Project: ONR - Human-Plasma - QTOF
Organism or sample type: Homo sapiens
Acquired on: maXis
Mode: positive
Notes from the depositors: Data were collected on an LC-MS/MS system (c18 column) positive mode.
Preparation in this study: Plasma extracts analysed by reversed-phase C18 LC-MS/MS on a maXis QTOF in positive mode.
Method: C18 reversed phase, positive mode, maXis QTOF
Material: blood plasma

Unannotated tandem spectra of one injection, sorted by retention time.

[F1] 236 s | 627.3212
strong (>30%): 624.0336 627.3208
medium (5-30%): 542.0077 560.0191 569.3152 625.0386
weak (<5%): 395.9731 479.9908 541.0135 570.3179 622.0376

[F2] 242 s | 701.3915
strong (>30%): 701.3939
medium (5-30%): 644.0080
weak (<5%): 274.0951 645.0158

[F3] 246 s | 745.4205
strong (>30%): 745.4202

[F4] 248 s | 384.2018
strong (>30%): 205.1315
medium (5-30%): 156.1388 178.1204 183.1499
weak (<5%): 206.1343

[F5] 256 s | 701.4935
strong (>30%): 701.4922
medium (5-30%): 644.0086
weak (<5%): 645.0086

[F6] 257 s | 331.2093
strong (>30%): 331.2100
medium (5-30%): 227.1185 255.1131
weak (<5%): 210.0903 211.0873 212.0954 213.1019 218.0817 227.0811 238.0858 240.0913 241.0946 242.1058 256.1183 268.0830 283.1054 301.1157 329.1941

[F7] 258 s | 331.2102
strong (>30%): 331.2089
medium (5-30%): 255.1137 329.1924
weak (<5%): 82.9458 144.9662 178.8926 268.0943 313.2143

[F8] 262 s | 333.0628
strong (>30%): 241.0964 333.0618
medium (5-30%): 98.9754 161.9975 172.9762 213.0998 226.0726 255.1107 283.1076 331.2129
weak (<5%): 227.1139 229.0971

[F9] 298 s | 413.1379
strong (>30%): 142.9389
medium (5-30%): 171.1181 197.1319 213.1617 253.1994 254.1975
weak (<5%): 111.0790 157.1000

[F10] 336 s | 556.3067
strong (>30%): 91.0552 209.1168 556.3051
medium (5-30%): 92.0577 135.0807 142.9386 164.1071 165.1109 181.1020 191.1033 210.1297 225.1263 438.2909 464.2485
weak (<5%): 439.3018 460.2727

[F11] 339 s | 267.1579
strong (>30%): 183.0697 201.0790 219.0897 237.1018
medium (5-30%): 147.1161 175.0264 187.0662 202.0808 238.1066

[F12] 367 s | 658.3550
strong (>30%): 339.2691 448.3216 449.3257
medium (5-30%): 110.0611 192.1037 286.0913 321.2585 340.2378 340.2720 466.3346 484.3445 485.3468
weak (<5%): 99.9879 177.1297 184.0707 201.1684 203.1456 617.1848

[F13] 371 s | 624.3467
strong (>30%): 622.0293
medium (5-30%): 255.2114 540.0068
weak (<5%): 393.9715 477.9899 558.0167

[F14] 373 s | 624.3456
strong (>30%): 622.0284
medium (5-30%): 540.0059
weak (<5%): 255.2109 393.9715 477.9905 558.0165

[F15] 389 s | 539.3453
strong (>30%): 184.0732
medium (5-30%): 86.0985 104.1072 123.0405 125.0002 181.0849 185.0775 357.2767 363.2878 415.2819 432.2541 437.2703 449.2549 450.2615 467.2601 481.2319 482.2441 492.2088

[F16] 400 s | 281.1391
strong (>30%): 125.0001 136.9308 184.0727
medium (5-30%): 86.0976 97.9681 98.9848 104.1070 110.9748 112.9913 118.9203 131.0007 154.9413 162.9467 166.0646 180.9580 181.0282 198.9689 240.1009

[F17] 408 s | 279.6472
strong (>30%): 104.1071 125.0002 136.9317 180.9571 184.0738 198.9686
medium (5-30%): 86.0974 112.9905 118.9207 131.0006 149.0206 154.9403 162.9470 166.0653 172.9529 192.9573 216.9763 228.9806

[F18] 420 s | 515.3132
strong (>30%): 104.1074 459.2485
medium (5-30%): 146.9820 313.2738 460.2529 478.3299
weak (<5%): 86.0970 184.0726

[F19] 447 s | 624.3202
strong (>30%): 622.0290
medium (5-30%): 341.3059 540.0066
weak (<5%): 283.0201 443.2553 477.9901 558.0170

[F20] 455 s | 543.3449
strong (>30%): 104.1076 487.2804
medium (5-30%): 146.9821 341.3060 488.2836
weak (<5%): 86.0970 342.3096 506.3620

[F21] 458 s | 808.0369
strong (>30%): 104.1084 184.0744 487.2822 546.3564
medium (5-30%): 86.0969 488.2861 506.3591 510.7697 524.3746 543.3438 543.8450 547.3542 548.3672 805.5266 806.0292
weak (<5%): 341.3059 489.2872 805.4864

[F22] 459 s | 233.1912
strong (>30%): 217.1595 233.1905
medium (5-30%): 133.1024 147.1145 159.1169 161.0935 187.1107 202.1302 218.1633
weak (<5%): 105.0712 131.0831 143.0870 145.1021 159.0772 173.0973 175.1091 177.1286 201.1290

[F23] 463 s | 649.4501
strong (>30%): 184.0731 649.4481
medium (5-30%): 104.1067 185.0700
weak (<5%): 186.0771 197.0758 321.2392 510.2880

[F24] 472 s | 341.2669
strong (>30%): 283.2637 341.2659
medium (5-30%): 240.2687 284.2676
weak (<5%): 97.0640 107.0860 185.1359 209.0851 280.2546

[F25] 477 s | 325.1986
strong (>30%): 186.2211
medium (5-30%): 184.2065 187.2256 325.1967
weak (<5%): 95.0848

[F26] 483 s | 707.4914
strong (>30%): 184.0738
medium (5-30%): 185.0770 707.4868

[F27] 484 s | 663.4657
strong (>30%): 184.0739 663.4652
medium (5-30%): 343.2220
weak (<5%): 317.2058 625.4180

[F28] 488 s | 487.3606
strong (>30%): 319.1101 375.1722 487.3612
medium (5-30%): 263.0479 320.1129 376.1755
weak (<5%): 264.0524 319.2643 377.1791 431.2370 432.2371

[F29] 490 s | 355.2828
strong (>30%): 355.2825
medium (5-30%): 223.0976 230.1384 285.1713 297.2788 303.1842 317.1781
weak (<5%): 81.0711 83.0846 209.0759

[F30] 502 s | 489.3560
strong (>30%): 489.3554
medium (5-30%): 107.0840 184.0747 322.3490 375.1697 473.3645 487.3419
weak (<5%): 93.0711 147.1161 149.0965 340.3601 343.2610 486.3847
